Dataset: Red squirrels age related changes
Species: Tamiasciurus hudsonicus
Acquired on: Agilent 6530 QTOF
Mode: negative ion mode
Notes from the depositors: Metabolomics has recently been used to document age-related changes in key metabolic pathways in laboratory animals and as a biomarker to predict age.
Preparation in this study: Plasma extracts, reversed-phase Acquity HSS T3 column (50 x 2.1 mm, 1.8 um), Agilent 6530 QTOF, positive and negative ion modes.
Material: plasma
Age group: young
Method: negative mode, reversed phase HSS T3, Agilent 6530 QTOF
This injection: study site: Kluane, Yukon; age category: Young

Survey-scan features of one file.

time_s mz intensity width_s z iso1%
1667 776.571 2.0e3 7 1 60
1667 201.881 1.3e3 5 - -
1668 102.954 2.3e3 7 - -
1668 242.943 1.3e3 86 - -
1669 758.604 1.3e3 6 1 61
1672 259.871 1.6e3 29 - -
1673 102.942 2.9e3 14 - -
1673 183.856 1.7e3 24 - -
1675 138.895 1.9e3 121 - -
1676 159.947 1.9e3 21 - -
1677 226.977 1.4e3 34 - -
1678 917.649 2.5e3 9 - -
1678 362.947 1.7e3 10 - -
1679 927.679 6.5e3 9 1 59
1679 849.662 5.2e3 9 1 50
1679 995.666 2.8e3 10 1 61
1679 945.639 1.9e3 10 1 74
1679 182.899 1.4e3 17 - -
1679 173.929 6.3e3 24 - -
1679 985.638 1.6e3 10 1 55
1680 918.653 1.5e3 10 1 87
1680 231.931 1.5e3 11 - -
1680 352.917 1.4e3 9 - -
1680 218.957 1.8e3 43 - -
1681 201.886 1.6e3 40 - -
1682 205.840 2.5e3 129 - -
1688 863.567 2.1e3 58 - -
1688 230.871 2.0e3 65 - -
1688 164.922 2.0e3 33 - -
1692 659.595 4.5e3 8 - -
1692 668.620 4.1e3 7 1 48
1692 226.978 1.4e3 57 - -
1692 752.570 1.3e3 8 1 57
1693 660.592 4.5e3 7 1 38
1697 835.534 4.4e3 80 - -
1697 188.903 1.5e3 55 - -
1698 284.878 1.6e3 30 - -
1698 900.668 1.5e3 11 1 61
1700 102.942 3.2e3 19 - -
1701 712.646 5.8e3 8 1 54
1701 796.589 2.4e3 9 1 50
1701 259.872 1.6e3 74 - -
1702 102.945 2.9e3 7 - -
1706 780.581 4.4e3 8 1 59
1706 164.924 2.0e3 21 - -
1707 657.521 1.5e3 8 - -
1707 684.607 2.4e3 7 1 42
1708 674.596 1.6e3 8 - -
1709 824.605 1.4e3 10 1 54
1709 173.926 3.9e3 5 - -
1709 764.570 2.3e3 10 1 57
1711 102.944 2.7e3 6 - -
1712 192.928 1.4e3 23 - -
1712 101.025 2.6e3 4 - -
1714 888.668 2.7e3 11 - -
1716 102.934 3.0e3 3 - -
1716 102.954 2.4e3 3 - -
1716 889.673 1.4e3 11 1 47
1720 164.922 1.9e3 16 - -
1721 201.886 1.3e3 4 - -
1721 836.539 2.3e3 87 - -
1721 780.580 1.5e3 9 1 53
1721 793.589 1.4e3 5 - -
1723 696.610 1.4e3 9 1 54
1723 792.581 2.5e3 9 1 56
1731 164.922 1.7e3 14 - -
1735 810.529 4.4e3 19 1 49
1737 102.943 2.8e3 19 - -
1737 159.946 1.5e3 11 - -
1739 284.878 1.6e3 47 - -
1743 192.927 1.3e3 22 - -
1745 102.944 2.6e3 12 - -
1745 786.530 1.5e3 20 - -
1747 101.025 2.6e3 6 - -
1748 226.980 1.4e3 5 - -
1754 768.582 6.7e3 9 1 59
1754 682.635 1.4e3 10 1 60
1755 672.606 3.7e3 9 1 50
1755 102.947 2.7e3 4 - -
1755 812.605 2.2e3 16 1 65
1756 201.887 1.5e3 45 - -
1756 101.025 2.7e3 11 - -
1759 159.947 1.4e3 38 - -
1760 914.686 2.8e3 11 1 65
1764 888.570 1.4e3 10 1 47
1765 173.928 4.8e3 85 - -
1768 102.942 2.9e3 6 - -
1768 164.922 2.0e3 18 - -
1773 164.925 1.7e3 6 - -
1774 711.626 1.7e3 11 - -
1774 772.660 1.6e3 10 1 57
1774 868.633 1.9e3 11 1 70
1775 778.586 3.9e3 11 1 49
1777 242.943 1.5e3 48 - -
1777 138.894 1.4e3 27 - -
1778 230.869 1.6e3 3 - -
1781 164.925 1.8e3 7 - -
1782 226.977 1.6e3 44 - -
1787 101.025 2.5e3 5 - -
1790 259.871 1.4e3 10 - -
